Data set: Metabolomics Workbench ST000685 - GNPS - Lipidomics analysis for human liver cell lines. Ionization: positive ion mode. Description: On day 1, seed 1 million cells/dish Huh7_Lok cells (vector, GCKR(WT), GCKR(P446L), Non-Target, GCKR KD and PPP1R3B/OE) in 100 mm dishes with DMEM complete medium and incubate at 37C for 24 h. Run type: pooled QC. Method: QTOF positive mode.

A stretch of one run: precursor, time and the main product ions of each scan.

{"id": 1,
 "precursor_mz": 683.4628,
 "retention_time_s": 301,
 "mzs": [59.064,264.275,500.446,500.468,504.120,531.400,623.222,623.284,623.328,623.432,623.472,623.740,624.443,683.470],
 "intensities": [8,7,14,7,6,8,2,8,15,15,6,2,4,100]}

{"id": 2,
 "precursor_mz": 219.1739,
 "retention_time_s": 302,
 "mzs": [54.987,98.977,116.987,119.087,133.066,145.100,158.995,159.033,173.097,175.147,177.009,177.045,203.143,219.174],
 "intensities": [3,70,6,11,3,3,5,11,3,8,5,4,41,100]}

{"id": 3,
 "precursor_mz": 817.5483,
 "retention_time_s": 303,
 "mzs": [163.110,179.106,184.072,219.173,346.179,364.187,470.227,526.293,576.267,632.334,688.396,744.460,800.520,817.548],
 "intensities": [6,3,2,21,3,4,6,5,4,11,23,11,6,100]}

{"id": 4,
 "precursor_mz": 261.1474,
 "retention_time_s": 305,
 "mzs": [54.988,98.975,99.976,139.997,140.004,140.978,141.004,158.994,159.027,160.035,178.039,200.051],
 "intensities": [3,100,21,13,4,17,24,18,21,32,5,10]}

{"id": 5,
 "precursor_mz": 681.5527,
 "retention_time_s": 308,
 "mzs": [468.474,474.466,492.476,498.485,509.185,565.243,620.468,621.311,622.480,679.356,681.553],
 "intensities": [2,1,2,16,1,1,1,2,30,1,100]}

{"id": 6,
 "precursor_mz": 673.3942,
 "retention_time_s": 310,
 "mzs": [184.069,236.242,264.282,655.522],
 "intensities": [97,30,32,100]}

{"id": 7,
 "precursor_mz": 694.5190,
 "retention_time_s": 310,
 "mzs": [252.232,280.263,448.784,474.467,492.478,493.479,579.536,654.422,655.421,664.982,665.483,692.255,692.291,694.519],
 "intensities": [1,2,2,9,11,1,5,4,2,10,4,1,2,100]}

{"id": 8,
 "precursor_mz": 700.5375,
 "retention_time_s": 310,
 "mzs": [146.980,184.072,475.474,493.480,514.463,515.461,516.469,517.469,639.453,640.461,641.464,698.282,698.537,700.536],
 "intensities": [1,2,1,1,2,12,5,9,5,6,23,1,1,100]}

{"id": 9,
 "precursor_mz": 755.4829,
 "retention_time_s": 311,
 "mzs": [184.070,264.053,492.484,514.461,572.505,638.455,696.487,697.526,698.534,705.489,755.485],
 "intensities": [2,1,1,12,6,25,1,64,1,1,100]}

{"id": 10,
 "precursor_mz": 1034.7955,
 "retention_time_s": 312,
 "mzs": [413.264,414.265,514.461,638.447,638.464,639.453,644.293,697.526,698.531,856.577,1015.102,1034.791],
 "intensities": [2,2,6,9,11,1,3,100,34,33,3,56]}

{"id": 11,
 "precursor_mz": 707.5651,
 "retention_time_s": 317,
 "mzs": [184.072,494.492,500.480,518.490,524.500,648.494,705.287,707.567],
 "intensities": [3,2,1,2,16,28,1,100]}

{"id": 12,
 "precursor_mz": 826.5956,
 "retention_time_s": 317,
 "mzs": [184.073,643.522,767.515,808.586,826.594],
 "intensities": [27,1,2,100,80]}

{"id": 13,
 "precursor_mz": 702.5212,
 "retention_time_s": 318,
 "mzs": [86.097,124.999,184.073,185.076,684.553,700.303],
 "intensities": [2,4,100,33,6,3]}

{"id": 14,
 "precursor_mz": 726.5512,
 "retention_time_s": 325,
 "mzs": [86.098,146.981,184.072,521.455,541.479,542.479,543.438,543.485,666.472,667.432,667.476,724.173,726.547],
 "intensities": [1,8,3,10,5,5,29,12,5,39,24,2,100]}

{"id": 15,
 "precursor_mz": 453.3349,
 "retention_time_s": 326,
 "mzs": [187.035,240.156,417.372,435.381,453.334],
 "intensities": [29,1,1,5,100]}

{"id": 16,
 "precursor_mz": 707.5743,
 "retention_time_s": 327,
 "mzs": [184.074,185.075,186.077,494.494,500.502,518.499,524.501,648.496,649.396,707.567],
 "intensities": [5,1,1,3,1,1,11,21,1,100]}

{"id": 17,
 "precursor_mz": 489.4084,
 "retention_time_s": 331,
 "mzs": [59.062,166.093,250.251,251.253,317.108,331.260,341.015,429.090,429.198,429.256,429.371,471.390,471.458,489.407],
 "intensities": [5,3,7,7,5,4,6,7,4,3,11,3,5,100]}

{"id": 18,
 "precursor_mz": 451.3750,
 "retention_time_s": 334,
 "mzs": [85.103,165.088,177.089,179.108,191.106,251.159,279.200,293.209,307.226,321.243,335.261,391.321,409.334,451.373],
 "intensities": [7,9,16,7,7,13,14,11,15,8,13,13,29,100]}

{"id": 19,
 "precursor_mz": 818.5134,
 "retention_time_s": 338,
 "mzs": [184.072,370.169,547.478,588.334,635.447,730.543,731.544,736.543,752.519,759.436,759.506,806.504,815.866,818.514],
 "intensities": [9,3,2,4,2,5,18,3,4,15,1,26,2,100]}

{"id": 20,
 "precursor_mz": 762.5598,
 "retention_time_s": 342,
 "mzs": [184.072,548.474,570.457,573.487,577.519,579.494,621.490,703.491,753.524,760.121,762.564],
 "intensities": [17,1,1,1,4,1,18,1,1,1,100]}

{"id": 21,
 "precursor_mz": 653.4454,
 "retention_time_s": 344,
 "mzs": [57.080,105.071,135.115,184.070,262.985,341.318,413.270,529.355,547.364,618.521,653.446],
 "intensities": [1,13,1,2,1,1,2,1,1,3,100]}

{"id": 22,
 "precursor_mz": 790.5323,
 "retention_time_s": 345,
 "mzs": [184.073,573.491,595.474,596.477,607.472,619.474,649.523,719.463,731.463,743.464,744.481,778.539,779.542,790.540],
 "intensities": [13,2,2,1,6,5,2,5,8,4,1,16,7,100]}

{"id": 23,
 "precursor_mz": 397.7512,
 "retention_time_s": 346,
 "mzs": [86.097,124.999,162.947,163.013,251.129,293.179,294.179,311.188,318.169,319.195,320.201,337.204,338.207,397.755],
 "intensities": [6,5,7,3,2,19,5,3,3,100,5,26,5,25]}

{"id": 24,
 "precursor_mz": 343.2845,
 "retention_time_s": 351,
 "mzs": [57.074,60.083,82.066,86.098,98.985,124.999,166.064,184.073,185.076,236.237,256.263,264.268,265.272,343.287],
 "intensities": [2,1,3,7,1,14,3,100,4,2,6,85,10,21]}

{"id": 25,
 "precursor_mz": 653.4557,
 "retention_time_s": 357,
 "mzs": [71.087,95.085,117.071,131.087,175.014,275.066,331.131,341.310,367.320,387.193,597.390,618.525,653.456],
 "intensities": [3,4,3,5,3,7,53,5,6,70,3,3,100]}

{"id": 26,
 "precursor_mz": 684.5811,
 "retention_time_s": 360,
 "mzs": [199.132,215.127,217.130,230.139,283.263,413.351,426.359,454.387,497.448,526.446,542.442,543.493,641.470,684.576],
 "intensities": [4,7,4,3,22,4,7,2,6,9,9,8,5,100]}

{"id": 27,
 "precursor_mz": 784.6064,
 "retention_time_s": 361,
 "mzs": [124.999,184.073,185.076,186.077,782.046],
 "intensities": [3,100,43,18,7]}

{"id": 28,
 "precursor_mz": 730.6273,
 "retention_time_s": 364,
 "mzs": [86.097,124.999,184.073,185.076,712.585,728.243],
 "intensities": [1,3,100,24,5,2]}

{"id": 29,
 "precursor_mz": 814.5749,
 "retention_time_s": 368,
 "mzs": [86.097,184.073,185.075,478.326,625.512,627.530,628.539,629.550,631.520,673.520,743.604,755.519,806.572,814.569],
 "intensities": [1,16,1,1,1,1,1,33,2,3,1,1,16,100]}

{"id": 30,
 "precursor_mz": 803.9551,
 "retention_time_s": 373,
 "mzs": [86.097,146.981,184.073,313.274,489.236,599.503,621.484,745.477,782.572,801.966],
 "intensities": [2,5,7,3,2,9,99,100,1,3]}

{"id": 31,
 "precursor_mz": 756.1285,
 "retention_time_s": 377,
 "mzs": [125.002,184.072,185.076],
 "intensities": [2,100,5]}

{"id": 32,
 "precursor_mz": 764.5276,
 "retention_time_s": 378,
 "mzs": [184.073,313.275,579.537,623.506,764.531],
 "intensities": [3,1,51,100,84]}

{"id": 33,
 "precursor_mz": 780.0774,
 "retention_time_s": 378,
 "mzs": [146.981,184.072,575.505,597.486,721.479,778.045],
 "intensities": [11,9,20,82,100,5]}

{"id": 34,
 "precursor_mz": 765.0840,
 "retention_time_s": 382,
 "mzs": [184.073,253.253,327.290,340.285,576.508,579.535,580.538,582.518,623.504,624.506],
 "intensities": [3,1,1,1,1,22,100,1,7,51]}

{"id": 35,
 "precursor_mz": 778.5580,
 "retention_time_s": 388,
 "mzs": [184.073,327.291,524.310,579.535,593.556,637.520,776.080],
 "intensities": [53,3,1,100,4,71,2]}

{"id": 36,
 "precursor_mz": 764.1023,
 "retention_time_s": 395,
 "mzs": [146.981,184.072,253.250,279.268,327.290,340.283,364.262,385.276,559.511,579.535,581.490,623.507,705.484,721.480],
 "intensities": [2,3,2,2,2,2,3,6,2,100,4,10,28,3]}

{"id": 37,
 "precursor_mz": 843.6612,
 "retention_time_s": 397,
 "mzs": [86.097,184.072,198.088,658.592,660.520,742.570,772.587,783.544,784.495,784.582,785.592,806.573,840.973,843.659],
 "intensities": [4,7,3,1,1,2,9,1,1,3,28,1,2,100]}

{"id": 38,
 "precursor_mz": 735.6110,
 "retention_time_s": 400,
 "mzs": [86.098,124.999,184.073,185.076,497.345,733.205],
 "intensities": [2,4,100,31,1,6]}

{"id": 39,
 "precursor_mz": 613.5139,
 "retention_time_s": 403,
 "mzs": [71.096,125.057,145.098,185.130,201.162,203.176,285.229,327.286,327.309,611.530,613.518],
 "intensities": [2,1,2,1,3,1,3,12,6,7,100]}

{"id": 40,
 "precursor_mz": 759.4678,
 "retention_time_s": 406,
 "mzs": [125.000,184.073,185.076,186.078,757.130],
 "intensities": [2,100,19,3,2]}

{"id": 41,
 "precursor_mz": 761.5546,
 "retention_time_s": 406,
 "mzs": [86.098,125.000,184.073,184.790,184.957,185.075,496.339,497.343,505.347,578.521,759.138],
 "intensities": [4,8,100,1,6,36,2,3,1,2,12]}

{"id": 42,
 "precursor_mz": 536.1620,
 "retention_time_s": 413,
 "mzs": [147.066,149.046,207.034,221.086,223.066,265.017,281.052,299.061,326.966,341.022,415.039,503.111,519.137,536.166],
 "intensities": [6,6,4,5,4,3,100,26,12,10,25,37,30,94]}

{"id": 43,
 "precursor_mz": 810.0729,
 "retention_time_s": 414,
 "mzs": [86.098,125.000,166.063,184.073,185.074,506.363,524.373,526.331,627.536,807.995],
 "intensities": [3,7,1,100,1,1,5,2,1,13]}

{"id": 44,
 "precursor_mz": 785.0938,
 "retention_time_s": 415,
 "mzs": [125.001,184.073,185.076],
 "intensities": [2,100,13]}

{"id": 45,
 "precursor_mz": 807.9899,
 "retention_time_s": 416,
 "mzs": [86.098,146.982,184.073,465.239,502.328,524.310,603.536,625.517,747.095,749.510,787.615,805.956,805.990,806.052],
 "intensities": [2,9,22,3,2,2,17,82,1,100,2,2,3,2]}

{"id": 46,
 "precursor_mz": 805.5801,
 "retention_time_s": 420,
 "mzs": [184.073,502.331,503.332,504.316,506.361,603.534,622.552,663.438,663.937,664.269,665.453,746.533,765.472,805.576],
 "intensities": [4,11,1,1,8,4,1,4,2,1,1,3,2,100]}

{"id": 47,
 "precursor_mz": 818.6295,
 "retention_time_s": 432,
 "mzs": [184.072,185.075,506.356,613.553,629.550,635.538,759.526,760.585,760.638,812.614],
 "intensities": [100,5,4,4,9,18,72,6,4,17]}

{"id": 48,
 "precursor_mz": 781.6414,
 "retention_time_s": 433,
 "mzs": [598.554,722.547,779.105],
 "intensities": [55,100,2]}

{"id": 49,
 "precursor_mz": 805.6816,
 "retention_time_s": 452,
 "mzs": [124.999,184.073,360.261,506.362,590.589,598.592,616.600,622.491,622.614,664.576,746.482,746.606,776.097,805.679],
 "intensities": [1,21,1,1,1,1,1,2,2,1,1,5,1,100]}

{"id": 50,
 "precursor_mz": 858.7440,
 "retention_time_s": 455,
 "mzs": [86.097,184.073,185.076,198.087,653.548,670.619,675.534,787.662,798.641,799.528,800.628,800.667,828.630,858.743],
 "intensities": [5,4,2,4,2,2,14,4,2,22,2,5,1,100]}

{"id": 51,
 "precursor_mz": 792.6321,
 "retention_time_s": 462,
 "mzs": [184.073,185.075,186.078,361.274,603.531,609.522,609.604,651.532,701.095,732.521,733.518,733.604,790.091,792.632],
 "intensities": [11,4,2,1,2,1,3,2,1,2,6,4,1,100]}

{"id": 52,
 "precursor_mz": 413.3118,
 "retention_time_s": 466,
 "mzs": [162.945,180.957,184.070,189.013,222.018,240.035,250.253,264.268,301.146,319.199,383.778,404.306,404.806,413.312],
 "intensities": [22,7,6,5,7,4,4,23,8,8,3,25,4,100]}

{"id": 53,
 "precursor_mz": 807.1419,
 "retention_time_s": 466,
 "mzs": [184.072,364.357,586.590,587.601,604.603,605.606,624.571,666.587,748.503,748.559,777.610,777.645,778.105,807.143],
 "intensities": [6,1,5,3,5,3,3,2,2,3,6,1,4,100]}

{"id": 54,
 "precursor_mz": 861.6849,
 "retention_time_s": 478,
 "mzs": [663.576,678.615,787.570,802.540,802.610,809.656,811.662,831.649,835.663,836.678,837.688,846.642,858.832,861.683],
 "intensities": [1,11,2,1,14,1,1,3,2,1,1,1,1,100]}

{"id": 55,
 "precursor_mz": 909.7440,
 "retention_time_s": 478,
 "mzs": [86.097,184.076,198.087,689.582,776.583,813.574,813.620,824.685,835.672,838.670,849.680,851.676,872.643,909.745],
 "intensities": [2,2,2,4,2,6,1,4,4,12,1,12,4,100]}

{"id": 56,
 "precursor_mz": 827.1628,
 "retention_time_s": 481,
 "mzs": [124.999,184.073,185.076,612.605,630.620,768.603,797.625,798.133,809.693,825.024,827.162],
 "intensities": [2,100,2,1,1,2,3,2,3,2,43]}

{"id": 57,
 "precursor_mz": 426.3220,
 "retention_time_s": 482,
 "mzs": [138.136,162.946,180.957,222.020,240.036,262.251,264.275,295.206,308.212,346.213,409.274,417.313,417.815,426.321],
 "intensities": [2,16,4,5,8,10,2,4,4,3,6,16,10,100]}

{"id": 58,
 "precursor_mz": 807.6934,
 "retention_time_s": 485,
 "mzs": [184.072,594.616,618.620,624.511,624.573,624.626,748.502,748.566,748.621,807.692],
 "intensities": [2,1,1,2,2,7,1,4,21,100]}

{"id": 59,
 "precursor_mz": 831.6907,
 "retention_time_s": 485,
 "mzs": [125.001,184.073,648.506,651.650,669.661,772.505,802.132,802.607,813.678,823.671,829.028,831.697],
 "intensities": [1,24,1,1,2,2,1,1,1,1,1,100]}

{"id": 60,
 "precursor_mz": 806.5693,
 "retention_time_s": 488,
 "mzs": [146.984,184.073,264.268,601.526,623.505,623.623,747.497,747.623,803.954,804.041,806.572],
 "intensities": [1,7,1,2,6,1,9,2,1,1,100]}
